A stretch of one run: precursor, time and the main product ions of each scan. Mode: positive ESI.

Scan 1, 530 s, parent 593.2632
+++ (over 50%) at m/z 533.2537	534.2532.
++ (10 to 50%) at m/z 193.1201	265.1718	413.2355	433.2408	434.2647	445.0611	446.1926	447.2078	448.2300	459.2367	460.2267	461.2286	462.2399	488.1860	492.2634	493.2657	507.2343	535.2567	578.2400	590.4030.

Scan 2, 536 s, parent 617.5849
+++ (over 50%) at m/z 320.2924.
++ (10 to 50%) at m/z 321.2971	322.2942.
+ (up to 10%) at m/z 95.0887	184.0784	199.1180	226.9435	230.9295	249.1160	268.1257	318.1960	319.2259	332.1714	333.0826	343.2796	366.2877	377.2439	379.2258	397.2489	431.0968	520.7341	598.4254.

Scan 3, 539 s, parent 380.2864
+++ (over 50%) at m/z 301.2095	313.2060.
++ (10 to 50%) at m/z 139.0457	184.0840	222.1494	237.1623	254.1457	259.0332	279.2282	295.1936	295.2361	298.1467	298.2429	299.1840	331.2120	332.2152	343.2430	361.3224	362.2916	363.3216	365.3138	378.2609.

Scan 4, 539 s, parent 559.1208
+++ (over 50%) at m/z 301.2109.
++ (10 to 50%) at m/z 302.2122	559.1279.
+ (up to 10%) at m/z 46.9974	147.1133	183.1373	189.0864	257.1339	263.1627	303.1092	303.2234	310.2299	311.3071	313.2451	320.2375	342.2330	343.2467	429.3302	463.0080	489.2504	491.3261	557.3521.

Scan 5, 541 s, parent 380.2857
+++ (over 50%) at m/z 380.2897.
++ (10 to 50%) at m/z 295.1953	313.2088.
+ (up to 10%) at m/z 91.0528	110.1062	135.1144	155.0860	157.1326	161.0969	171.1233	224.1621	295.9990	299.1784	301.2133	313.1674	313.6995	331.2218	333.2396	342.2332	356.2591	360.2505	363.3091.

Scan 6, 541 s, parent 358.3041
+++ (over 50%) at m/z 358.3085.
++ (10 to 50%) at m/z 105.0697.
+ (up to 10%) at m/z 97.0983	103.0531	111.1173	120.0778	122.0940	148.0756	153.1242	176.2143	191.1253	200.1163	220.9346	223.1382	226.1362	255.1270	278.2014	298.2252	306.3019	320.2959	331.2145	356.2253.

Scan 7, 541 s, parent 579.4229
+++ (over 50%) at m/z 301.2089.
++ (10 to 50%) at m/z 115.0412	140.1367	214.1331	386.3638	532.3346	577.3859.
+ (up to 10%) at m/z 186.0931	223.0639	249.0156	250.0657	256.9550	304.7294	305.7344	317.2342	326.1807	333.9478	360.3241	397.3005	576.3648	577.3080	577.4378.

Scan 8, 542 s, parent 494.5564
+++ (over 50%) at m/z 494.5631.
++ (10 to 50%) at m/z 270.3130.
+ (up to 10%) at m/z 111.1152	155.1182	217.0262	220.9376	225.0929	228.0558	240.9130	241.0925	243.2917	247.1347	288.9159	328.6874	345.8289	353.2002	363.3037	364.2072	403.6975	454.3334	491.5201	492.4958.

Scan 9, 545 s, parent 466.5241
+++ (over 50%) at m/z 127.1497	135.0544	143.0904	160.1385	176.0322	212.0936	220.9438	271.2738	280.8772	319.2447	330.9542	332.9533	334.1155	352.2773	354.2412	355.1821	424.6543	425.1466	427.2792	430.2589	464.3162	464.7959.

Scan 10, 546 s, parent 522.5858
+++ (over 50%) at m/z 158.9689	203.1118	252.1977	281.0534	288.9360	290.0569	299.0921	306.0927	388.2711	397.2288	408.2488	409.2548	437.1720	439.2859	441.3058	456.8352	493.9805	498.4763	505.3074	506.3504	520.3024	520.3719.

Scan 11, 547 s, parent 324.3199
+++ (over 50%) at m/z 174.0569	219.2042	240.2154	267.1780	299.1989	322.1601	322.1883	322.2133.

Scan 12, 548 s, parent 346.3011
+++ (over 50%) at m/z 346.3061.
+ (up to 10%) at m/z 120.0862	122.0968	142.0514	157.0799	183.0480	226.2136	244.1208	304.9720	344.1867.

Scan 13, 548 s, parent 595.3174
+++ (over 50%) at m/z 595.3254.
++ (10 to 50%) at m/z 479.2434	505.2309	533.2505	593.2733.
+ (up to 10%) at m/z 237.1525	325.2030	388.8473	421.2343	434.2383	435.2504	468.2680	476.2504	507.2752	522.2979	523.3061	534.2534	562.2520	565.2802	567.2966	568.3044	569.3297.

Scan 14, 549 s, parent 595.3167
+++ (over 50%) at m/z 593.2725.
++ (10 to 50%) at m/z 121.0653	421.2406	422.2389	463.2015	502.1527	522.2916	523.2990	533.2427	592.4005	593.3754.
+ (up to 10%) at m/z 252.8741	306.1270	327.2240	460.2144	479.2258	480.2324	486.3553	505.2170	526.1677	567.3044	593.4173.

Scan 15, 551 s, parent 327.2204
+++ (over 50%) at m/z 325.3290.
++ (10 to 50%) at m/z 93.0731	111.1150	128.0238	136.1178	142.1226	153.1239	165.1690	168.1470	170.1454	172.1373	174.1749	185.1591	224.2124	237.1065	240.1041	248.2469	249.1533	266.2668	295.1455	324.3256	325.2356.

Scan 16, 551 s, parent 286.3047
+++ (over 50%) at m/z 284.2924	286.3073.
++ (10 to 50%) at m/z 220.9321	266.2567.
+ (up to 10%) at m/z 99.0832	109.0954	114.0950	121.1048	124.1175	127.1066	136.1178	139.1087	140.1135	168.1444	177.1611	178.1798	196.1712	196.1905	207.1309	209.1924	224.2080	224.2362.

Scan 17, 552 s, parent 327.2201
+++ (over 50%) at m/z 325.3248.
++ (10 to 50%) at m/z 125.0928	179.1082	192.9341	199.1232	214.7884	232.9050	248.2398	249.1846	250.1029	265.2485	266.2512	267.2589	273.1841	285.1419	285.2864	286.3043	287.3206	289.1591	321.2096	324.3198	325.1634.

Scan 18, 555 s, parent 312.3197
+++ (over 50%) at m/z 161.1350	177.0557	235.1285	242.2460	265.9177	310.3181.
++ (10 to 50%) at m/z 156.8834	177.1378	183.0271	232.8846	242.9103	243.2982	256.2631	268.9023	281.2476	301.1789	303.1649	310.1411.

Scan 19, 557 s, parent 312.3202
+++ (over 50%) at m/z 242.2468	310.1369.
++ (10 to 50%) at m/z 98.9625	136.8575	157.0777	173.1758	175.0326	215.0603	219.9240	234.1526	244.0032	249.8737	256.2586	267.2628	276.0906	276.9346	280.0269	280.2534	293.2795	309.1160	310.2157	310.3046.

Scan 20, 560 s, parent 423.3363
+++ (over 50%) at m/z 220.9381	288.9203	421.3179.
++ (10 to 50%) at m/z 109.0950	122.1018	133.1026	145.1024	154.9427	187.1486	193.1978	201.0810	207.2121	225.1741	247.0696	290.8381	315.2256	343.1811	365.7101	367.3166	368.3946	381.2335	395.9460.

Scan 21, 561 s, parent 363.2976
+++ (over 50%) at m/z 158.9681	195.1240	223.1486	226.9526.
++ (10 to 50%) at m/z 111.1144	135.1169	182.1100	183.1159	184.9845	189.1631	197.1363	222.1317	237.1663	239.1828	251.1815	253.1916	266.1969	282.7148	307.2401	354.2450	361.2298	361.2988.

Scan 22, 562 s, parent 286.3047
+++ (over 50%) at m/z 236.1423	284.3241.
++ (10 to 50%) at m/z 142.0732	144.0038	154.1284	185.0467	187.1020	209.1272	220.9407	224.1296	227.1373	227.2393	237.0579	242.0332	254.1586	267.2078	271.1001	284.2926.

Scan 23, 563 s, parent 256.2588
+++ (over 50%) at m/z 256.2625.
+ (up to 10%) at m/z 97.0943	111.1172	180.0847	186.0522	214.1038	216.8736	233.8875	236.1454	237.2202	238.2558	254.1358.

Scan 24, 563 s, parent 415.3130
+++ (over 50%) at m/z 363.3035.
++ (10 to 50%) at m/z 157.0999	159.1138	169.1004	185.1406	207.2074	285.1769	351.2984	364.3098	365.3112	413.2959.
+ (up to 10%) at m/z 117.0716	149.1382	179.0898	192.1155	219.2145	245.1478	250.1623	251.1702	269.1846	335.3055	377.3272.

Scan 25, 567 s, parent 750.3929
+++ (over 50%) at m/z 709.3785	710.3814.
++ (10 to 50%) at m/z 226.9512	711.3813	712.3799	713.3859.
+ (up to 10%) at m/z 236.1430	248.9343	301.2101	335.2954	435.3107	462.2165	484.4465	559.3977	592.2783	595.1979	623.0288	693.3411	709.5394	710.6371	729.6376	748.4490.

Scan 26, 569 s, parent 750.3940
+++ (over 50%) at m/z 709.3813	711.3813.
++ (10 to 50%) at m/z 226.9504	710.3823	712.3746.
+ (up to 10%) at m/z 179.0714	202.1799	292.1560	299.1201	335.2941	431.1757	459.2613	484.2249	485.7304	577.5257	693.2529	693.3439	747.4457	747.4792	747.9327	748.7222	750.4046.

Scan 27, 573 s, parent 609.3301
+++ (over 50%) at m/z 522.2972	553.2851	581.3083.
++ (10 to 50%) at m/z 200.9493	244.8925	273.9609	282.2888	301.2088	399.2140	405.2014	421.2396	449.2765	464.2836	474.8763	507.2713	509.2738	521.3235	523.2961	523.9626	535.3231	573.8500	582.2999.

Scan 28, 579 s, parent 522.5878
+++ (over 50%) at m/z 203.1119	270.3166	417.9780	520.5718.
++ (10 to 50%) at m/z 125.1397	158.1021	205.0482	212.0961	212.1425	212.2353	273.1089	296.7870	303.1955	315.3159	320.8500	378.8691	379.3031	385.2884	388.9617	438.1172	458.2317	472.2655.

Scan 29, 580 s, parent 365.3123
+++ (over 50%) at m/z 157.1017	159.1178.
++ (10 to 50%) at m/z 56.9304	90.1169	95.0805	142.0792	155.0911	157.1350	158.1010	158.9545	160.1176	178.0844	183.0617	183.1263	186.1364	199.1460	226.9578	228.9572	252.1851	295.0784	362.2230	363.2503.

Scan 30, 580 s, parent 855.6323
+++ (over 50%) at m/z 439.3163.
++ (10 to 50%) at m/z 440.3220	441.3282	458.3312.
+ (up to 10%) at m/z 144.0919	154.0812	160.1282	173.0134	226.9447	362.9279	366.1124	421.3074	427.2537	429.2555	436.3027	437.0347	437.3593	443.8475	457.3262	545.1492	702.8848	853.5469.

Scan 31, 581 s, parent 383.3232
+++ (over 50%) at m/z 365.3194.
++ (10 to 50%) at m/z 157.1013	169.0977	211.1463	323.2709	363.3065	366.3204.
+ (up to 10%) at m/z 145.0978	175.1080	183.1212	185.1291	193.1950	197.1308	213.1633	217.1546	225.1603	231.1754	239.1915	251.1770	253.1941	257.1855	381.3051.

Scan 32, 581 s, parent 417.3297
+++ (over 50%) at m/z 175.1099	381.3160	399.3240.
++ (10 to 50%) at m/z 107.0844	135.1158	143.0855	145.1006	157.0984	161.0978	163.1445	173.0954	180.1153	187.1554	191.1072	219.2067	251.1786	286.2662	289.2517	319.2692	357.3004	393.7814	400.3325.

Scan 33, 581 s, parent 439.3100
+++ (over 50%) at m/z 111.0837	141.1304	149.0946	156.1387	191.1858	301.2077	304.9831	325.9003	328.2256	328.9291	343.1579	347.2293	365.3437	373.2419	381.3139	395.3233	403.3615	437.2487.
++ (10 to 50%) at m/z 143.0783	260.8911	330.3204	437.3657.

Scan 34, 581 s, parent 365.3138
+++ (over 50%) at m/z 157.1009	159.1143.
++ (10 to 50%) at m/z 111.1215	122.8460	123.1175	129.0756	135.9277	143.0807	144.0896	151.1430	158.0997	158.9671	163.0454	171.1154	183.1180	209.1269	226.9436	239.2479	286.3066	321.2745	340.6737	363.2197.

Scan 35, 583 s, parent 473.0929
+++ (over 50%) at m/z 471.1019.
++ (10 to 50%) at m/z 172.1166	173.1190.
+ (up to 10%) at m/z 92.0529	116.0528	117.0538	208.0784	269.0172	294.0276	307.2617	316.1767	357.0572	361.7432	397.8337	430.2888	458.0249	471.3318.

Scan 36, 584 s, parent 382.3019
+++ (over 50%) at m/z 382.3068.
++ (10 to 50%) at m/z 211.1501.
+ (up to 10%) at m/z 134.1011	135.1241	157.0982	159.1183	171.1238	175.1042	185.1364	187.1405	199.1467	215.1456	215.1719	217.1940	243.1652	243.2087	269.1934	282.3540	331.2119	365.3278	380.2806.

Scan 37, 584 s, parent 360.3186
+++ (over 50%) at m/z 105.0706	122.0965	226.9521.
++ (10 to 50%) at m/z 95.0890	103.0676	104.0560	123.0974	148.0809	158.9635	211.2224	256.2586	261.0238	262.1924	288.9269	303.1758	341.2886	358.2284.

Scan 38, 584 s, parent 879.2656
+++ (over 50%) at m/z 471.1081	473.1016.
++ (10 to 50%) at m/z 172.1146	439.3252	472.1108	474.0972	475.1003	520.5875	522.5981	523.6033.
+ (up to 10%) at m/z 128.1425	226.9535	285.1704	301.0966	308.1204	327.1278	362.9065	410.7678	438.1980	441.3870	521.5901	745.0090.

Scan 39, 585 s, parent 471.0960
+++ (over 50%) at m/z 172.1134.
++ (10 to 50%) at m/z 116.0509	117.0524	128.1447	135.0495	173.1177	188.0148	200.9507	226.9479	268.0256	334.2786	336.9316	354.6977	373.1071	425.2401	425.7780	449.3365	455.1437	468.3087	468.4625	468.5352	469.5423.

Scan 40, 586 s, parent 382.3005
+++ (over 50%) at m/z 149.1285	157.0966	175.1141	177.1229	196.1213	197.1365	201.1508	213.1671	221.2215	225.1597	365.3233	367.3278	380.3039.
++ (10 to 50%) at m/z 127.0484	147.1130	172.1166	209.0088	211.0047	258.2231	355.3320	360.1765	366.3333.

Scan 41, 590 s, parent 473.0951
+++ (over 50%) at m/z 471.1040	473.0993.
++ (10 to 50%) at m/z 128.1434	172.1128	471.3239.
+ (up to 10%) at m/z 58.9469	105.0754	116.0538	173.1209	220.0657	226.9511	242.1599	268.0318	280.2035	286.0309	289.0479	295.1846	306.9014	321.1747	327.0764	435.3307	459.2722.

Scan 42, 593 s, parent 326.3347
+++ (over 50%) at m/z 326.3395.
++ (10 to 50%) at m/z 256.2603.
+ (up to 10%) at m/z 109.1200	122.0524	172.1654	177.1631	221.2294	243.8868	257.2646	258.0747	263.1223	279.2499	280.1220	281.3292	284.1840	284.9092	285.1444	294.1136	297.2830	297.9559	307.1787	307.2275.

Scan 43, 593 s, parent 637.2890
+++ (over 50%) at m/z 226.9496	362.9220	430.9147	559.2571	560.2623.
++ (10 to 50%) at m/z 158.9664	301.1735	427.3175	449.2247	459.2153	468.8265	470.8024	478.2162	498.9000	511.7549	587.2660	588.2605	619.3031	620.2870	621.2865	635.1501	635.4320.

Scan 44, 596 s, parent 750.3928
+++ (over 50%) at m/z 709.3779	711.3771.
++ (10 to 50%) at m/z 710.3782	712.3792.
+ (up to 10%) at m/z 226.9473	308.2585	328.1203	336.1547	362.9063	490.2180	541.2888	663.3735	693.3439	695.3531	708.9701	710.6776	710.8063	712.5425	713.3829	747.5892	748.4313	750.3950.

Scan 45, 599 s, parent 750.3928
+++ (over 50%) at m/z 709.3775	710.3795	711.3777.
++ (10 to 50%) at m/z 226.9516	712.3802.
+ (up to 10%) at m/z 208.0712	227.9558	296.1178	309.6855	319.1649	417.1104	522.5917	615.1663	623.3478	645.3495	693.3474	694.3481	713.3779	714.4077	746.8412	747.5913	748.5208.

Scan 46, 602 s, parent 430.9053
+++ (over 50%) at m/z 226.9502.
++ (10 to 50%) at m/z 158.9629	428.3761.
+ (up to 10%) at m/z 128.1519	144.9815	152.9758	158.9887	161.0947	191.1107	211.1486	226.7912	227.0791	250.8814	251.1833	252.8815	294.1891	362.9359	393.0101	395.3220	413.3499	428.4091	429.3386.

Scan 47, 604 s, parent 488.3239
+++ (over 50%) at m/z 158.9664	191.0670	209.0430	269.0287	294.3399	351.6935	352.8066	352.9525	354.9183	359.2699	362.9273	411.3143	421.9132	422.2731	424.9030	426.8087	434.8979	460.8464	477.3345	485.3535	486.3480	486.4178.

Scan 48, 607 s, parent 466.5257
+++ (over 50%) at m/z 466.5323.
+ (up to 10%) at m/z 221.8080	263.1170	264.8990	304.8091	330.8448	363.3412	451.2411	464.3687.

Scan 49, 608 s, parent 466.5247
+++ (over 50%) at m/z 109.0998	174.9668	185.0168	242.2809	315.9421	319.0737	382.8352	397.2411	410.9481	421.3462	425.1625	427.3240	464.2584	464.3479.
++ (10 to 50%) at m/z 178.1111	210.1240	225.1108	341.1846	365.8080	405.1866	464.3879	464.4822.

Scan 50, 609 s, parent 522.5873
+++ (over 50%) at m/z 271.3214	520.5803.
++ (10 to 50%) at m/z 115.9585	184.8868	226.9488	270.3138	283.2461	317.9007	320.8676	388.8495	389.8447	404.2005	406.7615	424.2959	455.3239	456.8347	481.4220	488.3251	488.9539	489.2797	519.3304	520.3061.

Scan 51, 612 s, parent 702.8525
+++ (over 50%) at m/z 226.9523	430.9100.
++ (10 to 50%) at m/z 69.0217	152.0496	158.9658	263.1203	289.1458	357.2061	362.9236	494.5706	498.9018	503.3373	566.8864	634.8815	667.4523	701.3141.
+ (up to 10%) at m/z 341.3019	431.9233	464.6619	533.3862	659.5302	699.1389.

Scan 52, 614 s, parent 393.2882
+++ (over 50%) at m/z 149.0203	157.0928	226.9482	281.1840	363.0497	391.2659	391.3402.

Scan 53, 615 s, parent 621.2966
+++ (over 50%) at m/z 561.2866.
++ (10 to 50%) at m/z 146.1164	460.2275	461.2313	473.2296	533.2562	562.2859	593.2763.
+ (up to 10%) at m/z 433.2423	447.2168	459.2181	462.2352	487.2398	491.2065	505.2256	515.2543	520.2728	534.2534	563.2931	575.2768	594.2800	619.4435.

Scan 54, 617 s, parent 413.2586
+++ (over 50%) at m/z 301.1410	410.4723	411.4800.
++ (10 to 50%) at m/z 109.1024	110.1022	127.1138	146.0748	189.0160	191.1035	201.1671	288.1961	301.2066	302.1476	302.9570	303.1406	330.9904	371.1706	380.2348	385.1954	396.3824	410.2388	411.3049.

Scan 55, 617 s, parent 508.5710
+++ (over 50%) at m/z 217.9247	240.9198	265.1329	270.3225	306.9002	360.0829	413.2679	415.7762	464.0625	471.0950.
++ (10 to 50%) at m/z 226.9514	238.9115	288.9298	303.1822	439.1352	506.5755.

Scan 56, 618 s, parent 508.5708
+++ (over 50%) at m/z 243.1370	256.2923	268.2957	271.3114	306.8906	314.8115	318.7792	320.8722	343.1439	355.1486	371.1629	372.1590	397.2338	410.4688	441.3153	463.7841	467.3607	471.0822	475.3209	505.4027.
++ (10 to 50%) at m/z 226.9527	506.4022.

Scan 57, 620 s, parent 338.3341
+++ (over 50%) at m/z 303.3058	321.3187.
++ (10 to 50%) at m/z 97.0995	100.0788	123.1157	125.1324	135.0015	137.1328	139.1141	149.1322	164.1457	183.1728	184.1724	191.1857	195.1788	211.2051	237.2671	268.9975	282.2759	304.3079	320.3345	322.3180.

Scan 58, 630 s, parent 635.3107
+++ (over 50%) at m/z 226.9530	362.9258	561.2827.
++ (10 to 50%) at m/z 158.9647	430.9195	459.2172	460.2232	487.2424	515.2560	519.2368	533.2469	562.2872	563.2997	564.3008	589.2792	631.4175	633.4257.
+ (up to 10%) at m/z 431.9145	435.2614	447.2161	498.9077	535.2700.

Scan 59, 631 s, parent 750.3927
+++ (over 50%) at m/z 709.3813.
++ (10 to 50%) at m/z 710.3841	711.3769	712.3798.
+ (up to 10%) at m/z 226.9501	227.0682	265.1813	265.7715	362.9207	366.9131	375.0478	447.8911	631.4499	693.3643	694.3562	695.3448	696.3433	713.3943	746.8484	747.4647	747.8320	747.8742.

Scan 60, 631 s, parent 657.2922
+++ (over 50%) at m/z 128.1413	218.9247	226.9521	235.1386	252.8743	273.1948	298.9102	305.2058	391.1833	437.2642	456.8445	511.2088	539.2483	540.2365	563.9113	565.7940	569.3550	591.4401	627.4177.
++ (10 to 50%) at m/z 230.9234	494.5698	559.3925.

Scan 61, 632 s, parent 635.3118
+++ (over 50%) at m/z 226.9517	362.9265	430.9135	561.2831	562.2847	563.2971.
++ (10 to 50%) at m/z 158.9630	363.9239	432.9322	459.2166	460.2263	461.2273	462.2281	487.2348	489.2614	498.9090	517.2496	535.2663	564.3046	607.3039	633.1560	633.4117.

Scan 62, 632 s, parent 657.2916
+++ (over 50%) at m/z 184.8887	226.9455	239.1211	252.8849	270.0749	271.1554	293.2113	333.2097	345.8177	382.3951	382.8372	389.8613	469.2082	539.2452	555.2429	586.2956	613.4269	620.4320	653.5280.
++ (10 to 50%) at m/z 162.0177	179.1485	253.8758.

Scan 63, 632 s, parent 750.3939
+++ (over 50%) at m/z 709.3789	711.3758.
++ (10 to 50%) at m/z 710.3833	712.3817	713.3866.
+ (up to 10%) at m/z 140.9531	226.9489	258.9016	284.2727	297.8407	315.0722	320.8715	384.8159	495.5436	521.2247	523.2215	577.5142	653.3216	693.3513	695.3474	696.2461	750.4004.

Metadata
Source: Cyanobacteria
Mass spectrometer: maXis
Preparation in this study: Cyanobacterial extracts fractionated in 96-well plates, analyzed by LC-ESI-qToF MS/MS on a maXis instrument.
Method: LC-ESI-qToF MS/MS, maXis
Title: Cyanobacteria
Repository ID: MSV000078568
